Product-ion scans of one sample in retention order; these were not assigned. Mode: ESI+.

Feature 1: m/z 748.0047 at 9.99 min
strong (>30%): 133.0883 144.0803 149.0997 166.0938 177.1157 188.1076 249.1175 293.1444 513.4041 557.4307 744.8638 745.1979 745.5317
medium (5-30%): 89.0625 99.0463 113.0614 124.0842 145.0509 150.1034 163.1135 210.1214 221.1436 232.1334 247.1020 250.1199 254.1500 283.1797 294.1471 514.4109 558.4347 701.4042 743.4176 745.4362 745.8652 746.1951 748.0002

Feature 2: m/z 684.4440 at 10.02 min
strong (>30%): 684.4415
medium (5-30%): 133.0894 149.0996 249.1180 293.1440
weak (<5%): 83.0896 89.0625 99.0465 113.0632 144.0807 150.1035 163.1156 165.0928 166.0940 175.1147 177.1150 188.1085 210.1217 221.1411 232.1366 247.1031 250.1202 254.1455 294.1473 366.1465 367.1509 413.3904 513.4060 514.4056 551.2876 557.4333 558.4404 611.3439 613.3582 655.3641 657.3825

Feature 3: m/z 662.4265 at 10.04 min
strong (>30%): 662.4266
medium (5-30%): 149.0991 249.1162
weak (<5%): 89.0623 99.0469 102.0704 113.0627 133.0893 144.0805 146.0678 150.1045 163.1152 165.0937 166.0946 167.1116 177.1158 188.1071 193.1258 221.1248 221.1395 247.1023 293.1430 294.1466 419.1738 513.4039 514.4056 557.4318 558.4384 567.3125 569.3157 611.3343 613.3525 655.3658 657.3806 659.4910 660.4636

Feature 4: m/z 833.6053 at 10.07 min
strong (>30%): 99.0823 115.0771 117.0933 157.1241 175.1356 186.1275 233.1793 389.2570 447.3005 505.3429 563.3846 621.4273 679.4683 737.5168
medium (5-30%): 87.0472 108.0880 137.1111 157.1065 291.2216 313.2036 331.2148 387.2388 445.2837 448.3011 503.3319 506.3452 561.3690 564.3877 619.4140 622.4310 680.4701 738.5145 795.5576 796.5643 830.0743 830.5757

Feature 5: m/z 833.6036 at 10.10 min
strong (>30%): 115.0770 117.0919 157.1045 157.1235 175.1351 186.1257 233.1776 389.2552 447.2967 505.3405 563.3817 621.4291 679.4634 737.5085 795.5535 830.0743 830.5710
medium (5-30%): 87.0456 99.0814 108.0869 137.1074 291.2211 331.2133 371.2456 390.2605 448.3062 506.3368 561.3681 564.3838 619.4116 622.4275 680.4775 738.5143 796.5588 829.5731 831.0799

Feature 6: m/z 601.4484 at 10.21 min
strong (>30%): 317.1738 411.3651 601.4491
medium (5-30%): 315.1582 318.1781 319.1898 412.3687 599.4320
weak (<5%): 81.0708 151.1134 177.1272 195.1009 316.1631 317.1090 320.1917 365.1391 413.3711 598.4758

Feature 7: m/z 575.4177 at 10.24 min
strong (>30%): 108.0876 115.0761 117.0924 157.1245 175.1328 389.2537 447.2963 575.4225
medium (5-30%): 79.0666 87.0446 99.0822 137.1075 158.1256 166.1301 186.1254 193.1499 195.1507 233.1769 255.1598 291.2175 313.2016 337.1080 371.2441 387.2370 390.2561 445.2795 448.2999 487.3260 503.3228 505.3405 506.3411 545.3707 561.3654 563.3792 564.3853 573.4116

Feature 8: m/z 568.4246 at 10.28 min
strong (>30%): 411.3646
medium (5-30%): 79.0645 87.0448 99.0815 108.0871 115.0747 117.0924 157.1238 175.1346 233.1771 282.2773 310.3131 412.3685
weak (<5%): 97.0621 157.1047 158.1267 565.3287

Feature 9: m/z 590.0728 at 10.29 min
strong (>30%): 590.0695
medium (5-30%): 155.0790 174.0724 203.0948 204.0909 209.0334 232.1151 233.1132 249.0632 251.0600 307.1076 389.2531 447.2997 505.3361 563.3810
weak (<5%): 115.0743 117.0907 175.0698 175.1343 247.0479 261.1355 290.1606 305.1718 365.1489 367.1451 390.2624 409.2715 423.1913 438.7974 481.2360 539.2695

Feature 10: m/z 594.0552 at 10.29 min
strong (>30%): 590.7400 591.0705
medium (5-30%): 155.0808 174.0739 175.0708 191.0187 203.0935 204.0930 207.0156 209.0096 209.0344 211.0305 232.1166 233.1723 247.0475 249.0598 251.0615 291.1585 305.0886 307.1086 313.2034 347.1403 365.1521 389.2528 423.1942 424.1894 425.1866 447.2939 481.2323 505.3393 539.2742 563.3838 590.4103 591.4084 592.4258
weak (<5%): 290.1589

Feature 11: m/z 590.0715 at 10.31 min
strong (>30%): 590.0713
medium (5-30%): 117.0913 174.0730 175.0720 203.0949 209.0339 232.1162 233.1121 249.0635 261.1348 305.1737 307.1055 365.1498 389.2536 447.2961 505.3346 563.3773
weak (<5%): 154.0580 155.0812 161.0831 175.0965 175.1351 204.0928 251.0607 289.0965 290.1508 331.2062 409.2778 423.1939 438.2939 467.8115 481.2352 539.2794 564.3878 587.4500

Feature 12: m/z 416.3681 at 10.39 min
strong (>30%): 151.0762
medium (5-30%): 150.0688 152.0809 191.1082 416.3669
weak (<5%): 105.0334 122.0731 124.0898 135.0819 137.0575 153.0826 163.0784 164.0860 165.0913 177.0927 192.1107 205.1243

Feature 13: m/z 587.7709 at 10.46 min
strong (>30%): 87.0452 99.0808 115.0763 117.0923 175.1336
medium (5-30%): 79.0697 97.0642 108.0868 137.1073 157.1242 176.1384 233.1775 303.1925 558.0195 586.0560
weak (<5%): 101.0980 166.1308 585.4438

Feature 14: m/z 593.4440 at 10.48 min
strong (>30%): 87.0453 99.0811 108.0868 115.0767 117.0922 157.1230 175.1350 233.1767 389.2557 447.2962 505.3404 563.3808
medium (5-30%): 59.0534 79.0663 81.0340 101.0965 137.1080 159.1388 166.1296 176.1387 177.1176 180.9906 186.1232 195.1527 199.0030 215.1680 313.1979 331.2069 371.2432 387.2348 448.2941 487.3338 545.3708 564.3790 590.4521 591.4612

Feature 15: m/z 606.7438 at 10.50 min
strong (>30%): 155.0800 174.0731 175.0727 203.0950 204.0931 232.1155 233.1134 249.0652 261.1375 319.1878
medium (5-30%): 87.0452 115.0758 117.0904 154.0569 156.0823 161.0815 175.1342 183.0756 207.0161 209.0306 247.0500 251.0593 262.1359 290.1565 307.1024 320.1888 323.2552 365.1451 367.1392 425.1877 481.2326 539.2675 597.3179 603.4570 603.4993 604.4698

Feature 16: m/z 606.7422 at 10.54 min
strong (>30%): 117.0921 155.0776 161.0837 174.0729 175.0725 203.0940 204.0939 232.1146 233.1142 261.1355 319.1862 323.2586
medium (5-30%): 99.0818 143.0456 154.0579 175.1315 183.0787 209.0350 227.2019 247.0496 249.0629 251.0607 290.1588 307.1053 320.1940 365.1422 389.2520 409.2697 423.1955 438.2907 447.2929 467.8128 505.3400 539.2758 563.3815 597.3152

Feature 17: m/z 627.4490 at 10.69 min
strong (>30%): 99.0809 117.0922 155.0797 174.0727 175.0721 175.1327 203.0948 204.0932 232.1148 233.1148 233.1751 249.0645 261.1360 313.2004 317.1740 380.2497 389.2534 409.2695 438.2901 447.2968 467.3117 496.3355 505.3396 563.3836 621.4176 624.0392 625.5063
medium (5-30%): 115.0764 247.0499 307.1053 331.2107 351.2302 365.1497 380.7519 438.7919 539.2755

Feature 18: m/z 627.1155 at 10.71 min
strong (>30%): 117.0932 155.0809 174.0738 175.1339 203.0939 232.1142 249.0660 380.2495 389.2545 409.2697 447.2950 496.3331 505.3402 563.3823 621.4233 624.0355
medium (5-30%): 99.0818 157.1043 175.0717 186.1256 204.0939 233.1117 233.1766 261.1380 290.1561 313.2010 317.1746 409.7710 438.2911 448.2992 467.3126 506.3395 539.2764 564.3826 622.4292 625.5079

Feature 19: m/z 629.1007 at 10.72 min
strong (>30%): 629.1011
medium (5-30%): 117.0920 174.0726 203.0943 232.1159 233.1141 249.0642 261.1358 389.2536 409.2696 438.2916 447.2961 505.3381 563.3796 621.4237
weak (<5%): 99.0815 155.0817 175.0731 175.1346 186.1241 204.0912 233.1770 247.0490 262.1341 307.1075 313.1999 317.1735 365.1465 380.2516 448.2972 467.3113 467.8177 481.2317 564.3875 597.3181 622.4270

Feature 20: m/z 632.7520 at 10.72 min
strong (>30%): 629.1013 629.4346 629.7652
medium (5-30%): 99.0799 115.0763 117.0909 155.0804 174.0725 175.0712 183.0788 203.0928 204.0915 209.0336 211.0282 232.1147 247.0487 249.0632 261.1368 307.1088 308.1024 317.1743 319.1888 365.1480 389.2549 423.1922 425.1859 447.2983 481.2336 505.3397 539.2764 563.3809 597.3157 621.4221 628.7712 630.1046 630.4380

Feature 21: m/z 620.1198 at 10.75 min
strong (>30%): 477.9929 540.0090
medium (5-30%): 117.0915 175.1335 289.9455 313.2011 331.2097 331.9566 351.2250 351.9652 380.2508 380.7516 389.2538 393.9753 409.2664 409.7695 413.9779 415.9761 438.2907 438.7922 447.2945 455.9886 467.3151 467.8170 475.9955 496.3305 505.3366 541.0093 558.0194 563.3802
weak (<5%): 99.0819 157.1219 233.1756 353.9579 371.2417 457.9837

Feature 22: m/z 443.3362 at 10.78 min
strong (>30%): 443.3369
medium (5-30%): 259.0356 389.1754 441.3184
weak (<5%): 95.0874 315.1009

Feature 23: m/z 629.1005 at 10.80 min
strong (>30%): 629.1004
medium (5-30%): 117.0920 157.1243 174.0736 175.0704 175.1338 203.0954 232.1142 247.0485 249.0659 261.1371 262.1340 319.1885 351.2297 380.2466 389.2538 409.2694 409.7722 423.1934 438.2914 447.2939 467.3097 505.3364 563.3751 597.3164 621.4242
weak (<5%): 99.0807 186.1255 233.1114 233.1748 307.1071 365.1527 390.2565 539.2696 554.3785 554.8819

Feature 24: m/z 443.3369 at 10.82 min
strong (>30%): 443.3365
medium (5-30%): 179.0683 195.0384 315.1012 389.1706
weak (<5%): 259.0316 333.1166 343.1699 441.4112

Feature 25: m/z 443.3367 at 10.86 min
strong (>30%): 443.3379
medium (5-30%): 179.0687 259.0336
weak (<5%): 315.0987 333.1153 343.1643 389.1819 441.3212 441.4082

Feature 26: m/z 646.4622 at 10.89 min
strong (>30%): 117.0929 155.0801 174.0728 175.1342 203.0925 232.1169 233.1759 337.1075 371.2458 380.2477 389.2531 409.2697 438.2935 438.7929 447.2961 467.8167 505.3383 525.3565 563.3809 621.4240 622.4291
medium (5-30%): 115.0766 186.1251 215.1464 249.0661 261.1337 313.1999 331.2090 380.7530 390.2556 409.7728 445.2808 467.3114 496.3351 503.3218 506.3388

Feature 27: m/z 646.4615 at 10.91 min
strong (>30%): 117.0922 174.0731 175.1343 203.0946 232.1157 233.1764 313.2006 351.2260 380.2470 389.2544 409.2692 409.7715 429.2844 438.2904 447.2957 467.3148 496.3345 505.3375 525.3559 563.3851 621.4233
medium (5-30%): 99.0824 108.0854 155.0803 157.1046 331.2084 337.1075 371.2459 380.7487 390.2573 448.2973 467.8197 496.8381 506.3443 564.3818 622.4291

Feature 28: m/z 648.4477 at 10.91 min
strong (>30%): 648.4473
medium (5-30%): 117.0918 174.0726 175.1337 203.0955 337.1071 351.2271 380.2472 389.2528 409.2684 438.2914 447.2950 467.3089 496.3335 505.3365 563.3798 621.4216
weak (<5%): 99.0808 115.0755 155.0800 232.1142 233.1122 233.1770 249.0626 261.1359 313.2021 331.2108 365.1464 371.2434 409.7710 438.7906 467.8138 496.8305 506.3436 564.3822 622.4241

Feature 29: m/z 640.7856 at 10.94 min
strong (>30%): 99.0804 117.0919 157.1216 175.1329 233.1760 380.2502 389.2556 409.2727 438.2899 438.7921 447.2961 448.2983 467.3154 496.3358 505.3379 563.3808 621.4252
medium (5-30%): 87.0471 108.0861 115.0763 174.0726 186.1250 203.0937 313.1987 331.2119 351.2260 371.2455 380.7514 409.7733 445.2769 467.8154 506.3462 525.3527 554.3691 583.3973 622.4225

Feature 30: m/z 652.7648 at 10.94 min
strong (>30%): 174.0732 203.0950 249.0653 337.1065 649.1150 649.4528
medium (5-30%): 155.0784 175.0730 175.1334 204.0937 209.0318 232.1151 247.0479 251.0606 261.1352 262.1355 290.1571 305.0877 307.1066 309.1023 338.1098 347.1380 365.1466 367.1435 423.1945 447.2940 481.2292 483.2293 505.3358 539.2758 563.3797 564.3807 597.3150 621.4235 648.7786 649.7802

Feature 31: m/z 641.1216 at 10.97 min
strong (>30%): 117.0915 175.1323 186.1263 380.2479 389.2545 409.2703 438.2916 447.2951 467.3143 505.3353 563.3803 621.4264
medium (5-30%): 87.0442 99.0816 115.0764 157.1034 157.1230 232.1152 233.1776 313.1992 331.2095 351.2256 351.7263 371.2410 409.7719 429.2842 438.7905 448.2977 467.8124 487.3241 496.3369 496.8354 506.3395 525.3535 554.3721 622.4263

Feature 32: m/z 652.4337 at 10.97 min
strong (>30%): 174.0739 203.0928 232.1152 249.0636 337.1073 621.4243 648.7833 649.1165 649.4484
medium (5-30%): 99.0815 117.0911 154.0567 155.0789 175.0697 204.0917 209.0323 233.1137 247.0488 261.1370 290.1562 305.0920 307.1043 338.1088 365.1503 367.1466 389.2523 423.1933 447.2941 481.2316 505.3391 539.2802 541.2704 563.3765 597.3186 622.4287 648.4473

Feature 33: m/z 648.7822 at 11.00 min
strong (>30%): 337.1064 648.7843
medium (5-30%): 99.0816 115.0773 117.0913 155.0797 174.0727 175.0714 175.1344 186.1253 203.0944 204.0918 232.1158 233.1126 249.0645 251.0606 261.1355 290.1580 307.1044 313.2003 331.2156 365.1491 380.2503 389.2522 409.2727 409.7706 423.1923 438.2924 447.2945 467.3124 481.2332 505.3389 539.2767 563.3821 597.3173 621.4251

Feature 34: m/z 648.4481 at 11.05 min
strong (>30%): 648.4477
medium (5-30%): 117.0917 155.0788 174.0741 175.1336 203.0921 204.0912 232.1145 233.1136 233.1754 249.0651 307.1064 337.1068 351.2284 389.2543 409.2720 438.2899 438.7936 447.2946 496.3344 505.3344 563.3801 621.4240
weak (<5%): 99.0820 115.0759 157.1048 209.0322 247.0522 261.1379 313.1985 371.2434 448.2945 467.3130 496.8301 506.3499 554.3689

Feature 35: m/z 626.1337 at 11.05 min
strong (>30%): 623.0355
medium (5-30%): 117.0911 411.3649 541.0159 622.0310 624.0390
weak (<5%): 87.0451 101.0954 108.0876 115.0774 175.1324 289.9451 331.9569 352.9530 393.9745 394.9765 415.9806 475.9990 476.9947 477.9898 478.9986 540.0059 542.0167 558.0208 559.0197 560.0206 621.9774 622.9236

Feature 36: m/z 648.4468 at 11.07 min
strong (>30%): 648.4472
medium (5-30%): 99.0822 117.0911 174.0714 175.0701 175.1333 204.0930 232.1154 233.1122 261.1379 337.1067 389.2563 409.2703 438.2918 447.2975 467.3117 496.3349 505.3418 563.3766 621.4243 622.4312
weak (<5%): 87.0455 157.1035 203.0946 249.0650 262.1354 307.1080 313.2021 331.2114 351.2247 371.2399 380.2508 409.7750 467.8155 525.3524 539.2754

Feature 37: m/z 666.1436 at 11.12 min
strong (>30%): 99.0808 115.0768 117.0918 157.1046 157.1222 174.0723 175.1351 233.1768 313.1993 331.2126 380.2496 389.2529 409.2713 438.2881 438.7953 447.2952 496.3368 505.3371 506.3368 525.3523 554.3821 563.3763 564.3912 621.4254 622.4242 663.4691
medium (5-30%): 203.0906 232.1145 244.1711 255.1566 351.2277 379.2430 390.2563 467.3047 619.4092

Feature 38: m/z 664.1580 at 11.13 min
strong (>30%): 115.0764 117.0916 175.1339 215.1496 233.1769 331.2097 380.2516 389.2516 390.2581 409.2698 438.2919 438.7917 447.2953 448.2992 467.3121 467.8148 496.3358 505.3381 525.3610 554.8763 563.3790 564.3821 621.4230 622.4265
medium (5-30%): 99.0827 108.0845 157.1230 186.1244 261.1385 273.1879 313.2000 380.7541 409.7701 468.3189 506.3437 554.3821

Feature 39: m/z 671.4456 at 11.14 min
strong (>30%): 667.7927 668.1293 668.4645
medium (5-30%): 99.0823 155.0791 174.0728 203.0956 207.0187 209.0355 232.1151 233.1118 249.0637 261.1367 289.0966 307.1060 328.1840 365.1476 366.1505 405.1747 423.1924 447.2909 481.2422 483.2298 505.3346 563.3828 564.3854 597.3182 621.4271 655.3611 667.4573 668.7927 669.1259
weak (<5%): 175.0714 175.1382 305.0883 349.1336

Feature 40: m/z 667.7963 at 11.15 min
strong (>30%): 667.7945
medium (5-30%): 117.0915 155.0796 157.1218 175.1331 351.2264 380.2485 389.2528 409.2729 438.2887 447.2972 448.3004 467.3112 467.8141 496.3352 496.8333 505.3367 506.3407 563.3816 564.3804 621.4218
weak (<5%): 99.0799 157.1080 174.0739 203.0925 232.1180 233.1784 262.1367 313.1977 365.1435 409.7720 429.2835 438.7909 525.3530 525.8563 622.4219

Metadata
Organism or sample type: Homo sapiens
Mass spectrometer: maXis
Preparation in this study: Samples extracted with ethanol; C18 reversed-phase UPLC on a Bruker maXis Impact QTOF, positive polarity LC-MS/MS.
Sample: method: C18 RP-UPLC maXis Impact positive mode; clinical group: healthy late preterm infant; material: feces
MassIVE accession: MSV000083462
